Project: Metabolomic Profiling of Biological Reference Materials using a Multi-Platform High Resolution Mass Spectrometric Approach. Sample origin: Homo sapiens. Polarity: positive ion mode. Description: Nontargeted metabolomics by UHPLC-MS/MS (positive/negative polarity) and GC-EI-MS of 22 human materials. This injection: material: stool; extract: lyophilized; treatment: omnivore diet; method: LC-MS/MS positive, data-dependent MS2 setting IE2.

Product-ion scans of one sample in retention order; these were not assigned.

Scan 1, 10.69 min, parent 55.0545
(55.0545 100.0) (53.0389 36.5) (53.0025 18.2) (51.0233 1.3).

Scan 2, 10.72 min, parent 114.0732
(91.0572 100.0) (72.9371 30.5) (73.0467 24.5) (90.9476 21.0) (108.9581 5.5) (71.0290 4.1) (72.0807 3.7).

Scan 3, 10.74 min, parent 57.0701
(53.0025 100.0).

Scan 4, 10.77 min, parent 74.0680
(56.0578 100.0) (59.5212 34.9) (74.0680 30.6) (56.0497 21.0) (71.0290 19.6) (68.5263 17.7) (57.0337 9.9) (60.5199 9.0) (60.0215 6.7) (61.4283 5.6) (69.5249 5.5) (72.0278 5.2) (65.9299 5.1) (70.9753 4.5).

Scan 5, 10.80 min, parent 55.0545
(55.0545 100.0) (53.0389 37.7) (53.0025 16.1).

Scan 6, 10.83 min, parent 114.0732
(91.0572 100.0) (72.9370 31.4) (73.0467 23.4) (90.9475 21.9) (71.0290 8.7) (108.9580 6.2) (72.0807 3.6).

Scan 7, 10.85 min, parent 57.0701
(53.0025 100.0).

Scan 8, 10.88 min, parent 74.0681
(56.0579 100.0) (59.5214 27.7) (68.5264 21.8) (74.0679 21.4) (71.0290 15.8) (56.0497 14.7) (57.0337 13.6) (60.0217 8.4) (60.5200 7.9) (69.0267 6.2) (69.5251 5.6) (72.0276 5.2) (54.3779 4.5).

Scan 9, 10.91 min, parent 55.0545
(55.0545 100.0) (53.0389 40.9) (53.0025 19.5) (51.0233 1.9).

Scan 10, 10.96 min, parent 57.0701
(53.0025 100.0).

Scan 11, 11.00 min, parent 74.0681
(56.0578 100.0) (68.5264 27.9) (59.5213 26.9) (74.0681 22.8) (56.0497 20.6) (71.0291 17.3) (60.5200 12.4) (72.0277 10.1) (69.5252 7.1) (57.0337 5.6) (54.3813 5.3) (58.9982 4.9) (60.0219 4.9) (61.3936 4.9) (69.0268 4.2).

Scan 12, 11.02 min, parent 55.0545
(55.0545 100.0) (53.0389 35.7) (53.0025 19.2) (51.0233 1.5).

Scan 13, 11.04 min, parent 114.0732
(91.0572 100.0) (72.9370 66.4) (90.9475 46.5) (73.0467 25.3) (71.0290 14.7) (108.9582 10.7) (72.0808 8.7) (80.0341 6.2) (114.0735 3.1) (68.0494 3.0).

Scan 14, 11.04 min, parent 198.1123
(152.1068 100.0) (198.1095 51.4) (124.0754 19.0) (96.0443 17.7) (110.0596 5.6) (166.0861 4.3) (138.0913 3.5).

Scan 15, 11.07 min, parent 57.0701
(53.0025 100.0).

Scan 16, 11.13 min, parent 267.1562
(267.1560 100.0) (249.1473 6.0) (95.0855 3.6) (107.0490 2.8) (124.0857 2.7) (137.0957 2.7) (221.0964 2.6) (137.8384 2.5) (66.9730 2.2) (55.0862 2.0).

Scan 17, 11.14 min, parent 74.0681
(56.0578 100.0) (59.5213 39.4) (71.0290 22.9) (74.0680 19.6) (68.5264 18.9) (56.0497 18.5) (57.0337 10.0) (69.5252 8.8) (60.0216 6.6) (60.5201 6.3) (72.0725 4.9).

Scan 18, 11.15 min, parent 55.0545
(55.0545 100.0) (53.0389 36.0) (53.0025 15.1).

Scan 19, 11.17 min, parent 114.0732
(91.0572 100.0) (72.9371 95.8) (90.9476 61.3) (73.0467 25.9) (71.0290 13.6) (108.9581 13.3) (80.0343 9.7) (72.0808 9.5) (68.0494 3.3).

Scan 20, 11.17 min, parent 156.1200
(105.0729 100.0) (133.1040 32.6) (113.9636 13.7) (77.0418 10.0) (132.9765 9.9) (69.0701 7.9) (131.9735 7.5) (114.9637 6.3) (72.9369 6.2).

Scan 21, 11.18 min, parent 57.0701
(53.0025 100.0).

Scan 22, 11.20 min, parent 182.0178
(164.0703 100.0) (136.0755 38.7) (182.0177 33.4).

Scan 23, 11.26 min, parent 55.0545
(55.0545 100.0) (53.0389 39.7) (53.0025 18.1) (51.0232 1.6).

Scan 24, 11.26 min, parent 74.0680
(56.0578 100.0) (59.5212 33.6) (56.0498 33.5) (74.0679 31.8) (71.0290 16.3) (60.0217 14.9) (57.0338 14.6) (68.5264 12.3) (60.5201 11.0) (72.0280 7.1) (57.0451 7.0) (69.0268 6.5) (66.3516 6.4) (64.8836 6.4) (53.9882 6.2) (59.7266 6.2) (54.4701 6.2) (55.0234 5.4).

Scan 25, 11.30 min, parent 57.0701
(53.0025 100.0).

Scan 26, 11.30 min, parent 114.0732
(91.0573 100.0) (72.9371 93.2) (90.9476 65.3) (73.0467 21.3) (71.0290 18.5) (108.9581 14.3) (72.0808 12.5) (80.0343 9.8) (91.0010 6.0) (68.0496 3.8) (73.0647 3.1).

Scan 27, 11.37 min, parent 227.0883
(227.0889 100.0) (209.0779 17.5) (191.1062 16.3) (163.1113 14.1) (209.1169 13.4) (145.1003 8.9) (149.0962 8.9) (167.0691 8.0) (181.0833 7.8) (167.1062 7.6) (209.0980 7.2) (83.0858 6.9) (80.9940 6.6) (187.8075 6.0) (181.1218 5.9) (173.0960 5.8).

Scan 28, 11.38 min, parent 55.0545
(55.0545 100.0) (53.0388 38.0) (53.0025 16.5) (51.0232 1.6).

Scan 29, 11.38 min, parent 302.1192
(256.0959 100.0) (284.0862 15.6) (228.1013 10.0) (242.0999 7.9) (214.0858 7.2) (242.0796 6.1) (274.1066 4.0) (284.1141 3.7).

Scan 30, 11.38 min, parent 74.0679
(56.0578 100.0) (59.5211 37.2) (74.0680 29.3) (71.0290 23.9) (68.5264 20.4) (56.0498 16.8) (60.0217 11.9) (60.5200 10.5) (69.5250 8.7) (57.0338 8.2) (71.5294 8.2).

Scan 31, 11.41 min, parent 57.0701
(53.0025 100.0).

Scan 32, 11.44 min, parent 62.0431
(62.0432 100.0) (59.5213 9.1) (57.0883 4.8).

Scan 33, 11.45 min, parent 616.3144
(616.3169 100.0) (491.2341 25.3) (492.2426 12.5) (367.1566 8.6) (202.0835 8.0) (493.2491 7.7) (366.1528 7.5) (325.1505 5.5) (326.1537 5.3) (203.0867 3.6) (572.3263 3.6) (490.2311 3.5) (313.1525 3.2) (314.1546 3.0) (316.1702 3.0) (447.2417 2.8) (327.1661 2.6) (365.1459 2.6) (148.0729 2.5) (368.1640 2.0) (315.1676 2.0) (92.0790 2.0).

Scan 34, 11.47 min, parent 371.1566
(247.0810 100.0) (371.1570 83.4) (232.0575 79.1) (246.0730 21.6) (213.0946 8.0) (214.0972 7.5) (195.0852 4.7) (212.0910 4.7) (147.0653 4.3) (247.1069 3.9) (196.0858 3.8) (194.0805 3.7) (353.2454 3.4).

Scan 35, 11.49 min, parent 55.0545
(55.0545 100.0) (53.0389 39.2) (53.0025 20.0) (51.0233 1.7).

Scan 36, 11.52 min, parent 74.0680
(56.0578 100.0) (71.0291 32.5) (59.5212 30.9) (74.0681 25.5) (68.5265 22.8) (56.0497 17.9) (71.5300 8.4) (60.5200 6.3) (57.0339 5.6) (60.0214 4.8) (55.0768 4.8).

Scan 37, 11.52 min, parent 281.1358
(281.1356 100.0) (91.0540 3.9) (95.0853 3.2) (222.0218 3.0) (121.0281 2.9) (123.9261 2.2).

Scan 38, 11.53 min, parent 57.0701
(53.0026 100.0).

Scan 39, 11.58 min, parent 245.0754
(245.0756 100.0) (86.0963 3.1) (143.0857 1.5) (171.0794 1.4) (217.0481 1.4) (137.9539 1.2) (208.7656 1.2) (217.0854 1.2) (162.8045 1.2) (53.9793 1.0) (59.8915 1.0).

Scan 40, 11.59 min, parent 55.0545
(55.0545 100.0) (53.0389 36.3) (53.0025 15.9).

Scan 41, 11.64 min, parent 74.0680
(56.0578 100.0) (59.5214 53.1) (68.5264 30.3) (71.0291 26.0) (56.0498 16.8) (57.0337 10.4) (69.5251 9.0) (72.0278 7.6) (60.0216 6.3) (56.7478 5.9).

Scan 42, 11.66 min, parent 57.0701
(53.0024 100.0).

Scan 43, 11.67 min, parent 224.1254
(224.1253 100.0) (200.9720 24.9) (168.0811 12.1) (199.0460 10.8) (56.8942 9.6) (119.1068 9.0) (169.1593 8.6) (52.9392 6.8).

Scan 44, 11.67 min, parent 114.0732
(91.0572 100.0) (72.9370 92.7) (90.9475 57.3) (73.0468 24.9) (71.0291 17.7) (108.9581 16.1) (72.0808 10.4) (80.0342 8.3) (91.0008 4.5) (68.0495 3.7) (92.0525 3.0).

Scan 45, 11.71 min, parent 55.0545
(55.0545 100.0) (53.0389 35.2) (53.0025 16.9).

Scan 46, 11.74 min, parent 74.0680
(56.0578 100.0) (68.5264 35.2) (74.0682 30.4) (59.5213 30.2) (71.0290 30.0) (56.0497 15.8) (69.5251 9.9) (60.0218 9.6) (57.0337 9.0) (60.5200 6.3).

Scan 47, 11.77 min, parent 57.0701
(53.0025 100.0).

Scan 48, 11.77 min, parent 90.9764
(56.9650 100.0) (65.0387 35.6) (50.0154 14.4) (86.0180 6.4) (88.0230 3.7) (64.0183 3.2).

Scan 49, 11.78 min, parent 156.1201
(105.0729 100.0) (133.1043 46.3) (86.0963 14.1) (77.0417 7.5) (72.9373 6.5) (113.9638 6.1) (93.0363 6.0) (114.9646 6.0) (90.9474 5.6) (92.0835 5.1) (87.0626 4.6) (138.0907 4.3) (73.9375 4.1).

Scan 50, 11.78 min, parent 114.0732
(91.0572 100.0) (72.9370 83.9) (90.9475 54.1) (71.0290 23.6) (73.0467 22.3) (108.9582 15.2) (72.0807 12.4) (80.0342 12.2) (68.0495 5.0) (86.0714 3.2) (91.0010 3.2).

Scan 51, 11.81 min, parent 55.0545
(55.0545 100.0) (53.0389 35.8) (53.0025 15.5) (51.0233 1.6).

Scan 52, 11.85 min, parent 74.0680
(56.0578 100.0) (59.5213 31.8) (74.0679 27.6) (68.5264 23.3) (71.0289 18.7) (57.0338 15.5) (56.0498 14.3) (60.5200 10.0) (60.0216 9.9) (69.5251 8.1) (71.5294 8.0).

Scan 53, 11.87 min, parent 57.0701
(53.0025 100.0).

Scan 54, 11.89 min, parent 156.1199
(105.0729 100.0) (133.1042 41.5) (132.9758 7.9) (95.0852 5.8) (92.0791 5.3) (72.9369 5.2) (93.0366 5.2) (83.8814 4.8) (73.9377 4.8) (113.9641 4.5) (77.0416 4.4) (73.9105 4.2) (54.9486 4.1) (50.0071 3.9) (56.0281 3.4).

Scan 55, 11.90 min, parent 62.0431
(62.0431 100.0) (59.5213 10.1) (54.4550 4.4).

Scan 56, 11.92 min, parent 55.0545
(55.0545 100.0) (53.0388 40.9) (53.0025 19.2) (51.0231 1.5).

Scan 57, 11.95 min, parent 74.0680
(56.0578 100.0) (59.5213 45.0) (68.5264 29.3) (74.0680 28.4) (56.0497 21.9) (71.0289 21.6) (60.0215 16.5) (57.0337 12.3) (60.5201 9.8) (52.9639 5.6).

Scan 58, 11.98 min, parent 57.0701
(53.0025 100.0).

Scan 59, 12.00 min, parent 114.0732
(91.0573 100.0) (72.9371 82.2) (90.9476 46.8) (73.0467 24.2) (71.0291 21.8) (80.0343 15.6) (108.9582 13.3) (72.0808 12.5) (68.0496 3.7) (91.0008 3.3) (86.0712 3.3) (55.0545 3.0).

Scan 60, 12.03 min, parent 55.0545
(55.0545 100.0) (53.0389 37.4) (53.0025 18.1) (51.0234 1.8).

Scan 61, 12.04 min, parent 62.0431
(62.0432 100.0) (59.5213 11.2) (53.2101 4.4).

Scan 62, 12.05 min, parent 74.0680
(56.0578 100.0) (59.5213 36.0) (68.5264 28.5) (56.0497 22.5) (71.0290 22.0) (74.0680 20.4) (57.0337 14.3) (69.5250 14.1) (60.5200 12.4) (69.0268 10.5) (72.0277 7.0) (54.0423 6.5) (50.9300 5.2).

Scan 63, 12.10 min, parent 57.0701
(53.0025 100.0).
